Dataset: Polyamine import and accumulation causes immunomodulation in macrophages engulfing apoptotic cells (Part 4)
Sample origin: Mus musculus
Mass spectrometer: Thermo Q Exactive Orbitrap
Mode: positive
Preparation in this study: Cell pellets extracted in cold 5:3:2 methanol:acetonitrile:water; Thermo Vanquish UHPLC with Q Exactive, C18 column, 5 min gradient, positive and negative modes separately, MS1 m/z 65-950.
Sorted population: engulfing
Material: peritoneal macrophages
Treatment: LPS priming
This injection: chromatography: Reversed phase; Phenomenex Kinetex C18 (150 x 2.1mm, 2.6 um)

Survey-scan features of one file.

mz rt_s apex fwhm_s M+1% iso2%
92.523 36 8.0e5 3 - -
120.981 36 4.5e5 3 - -
91.543 36 4.2e5 3 - -
71.030 36 2.6e5 2 - -
91.524 36 2.3e5 3 - -
280.992 36 1.6e5 2 - -
200.766 36 1.3e5 3 - -
211.984 36 9.0e4 2 - -
130.086 36 1.5e6 2 - -
100.033 36 8.5e5 4 - -
102.971 36 6.4e5 3 - -
208.039 36 5.9e5 3 - -
236.906 36 5.2e5 2 - -
255.944 36 4.9e5 3 - -
133.097 36 4.5e5 2 - -
171.005 36 2.7e5 3 - -
209.946 36 2.0e5 2 - -
73.587 36 1.3e5 3 - -
273.954 36 1.3e5 2 - -
296.970 36 1.3e5 2 - -
81.015 36 1.1e5 3 - -
272.944 36 1.1e6 2 - -
170.958 36 1.0e6 2 - -
129.139 36 9.1e5 2 - -
204.957 36 8.7e5 2 - -
304.894 36 7.8e5 2 - -
132.987 36 6.4e5 3 - -
340.931 36 5.9e5 2 - -
418.879 36 5.6e5 1 - -
372.881 36 4.5e5 2 - -
476.906 36 4.3e5 1 - -
408.918 36 4.2e5 1 - -
544.893 36 3.0e5 1 - -
120.987 36 2.2e5 2 - -
134.069 36 1.8e5 1 - -
157.028 36 1.7e5 2 - -
733.847 37 1.2e6 1 - -
111.541 37 1.2e6 2 - -
764.832 37 1.2e6 1 - -
699.853 37 1.1e6 1 - -
665.860 37 1.1e6 1 - -
631.866 37 1.1e6 1 - -
767.841 37 1.1e6 1 - -
801.834 37 9.9e5 1 - -
832.820 37 8.9e5 1 - -
597.872 37 8.8e5 1 - -
835.828 37 7.5e5 1 - -
900.807 37 5.8e5 1 - -
440.868 37 4.9e5 2 - -
563.879 37 4.3e5 1 - -
968.793 37 4.1e5 1 - -
108.537 37 3.3e5 1 - -
273.301 37 3.1e5 3 - -
576.844 37 2.9e5 2 - -
113.036 37 2.7e5 1 - -
644.831 37 2.4e5 2 - -
263.145 37 1.9e5 3 - -
737.357 37 1.5e6 1 53 -
771.351 37 1.4e6 1 - -
635.376 37 1.3e6 1 - -
601.382 37 1.3e6 1 51 -
805.344 37 1.3e6 1 - -
873.332 37 1.0e6 1 - -
124.037 37 1.0e6 4 - -
574.874 37 9.6e5 1 - -
180.063 37 8.6e5 3 - -
941.320 37 7.0e5 1 - -
135.053 37 7.0e5 3 - -
139.048 37 6.9e5 3 - -
188.212 37 6.3e5 2 - -
711.350 37 6.3e5 1 77 -
191.076 37 6.1e5 2 - -
567.389 37 6.0e5 1 - -
677.356 37 5.5e5 1 - -
140.068 37 4.7e5 3 - -
169.095 37 4.5e5 2 - -
156.077 37 4.4e5 2 - -
327.051 37 4.1e5 1 - -
508.856 37 3.9e5 2 - -
89.108 37 2.8e5 2 - -
259.063 37 2.8e5 1 - -
196.094 37 2.5e5 3 - -
177.061 37 2.1e5 1 - -
173.078 37 2.1e5 2 - -
154.047 37 2.0e5 2 - -
614.298 37 2.0e5 1 - -
712.818 37 1.9e5 2 - -
854.810 37 1.5e6 1 - -
914.811 37 1.3e6 1 - -
948.805 37 1.3e6 1 - -
532.893 37 1.2e6 1 - -
839.338 37 1.1e6 1 153 -
82.027 37 1.1e6 3 - -
922.798 37 9.9e5 1 - -
65.020 37 7.8e5 3 - -
160.968 37 6.3e5 2 - -
115.037 37 6.0e5 3 - -
166.047 37 4.1e5 3 - -
193.131 37 4.1e5 3 - -
108.949 37 4.0e5 2 - -
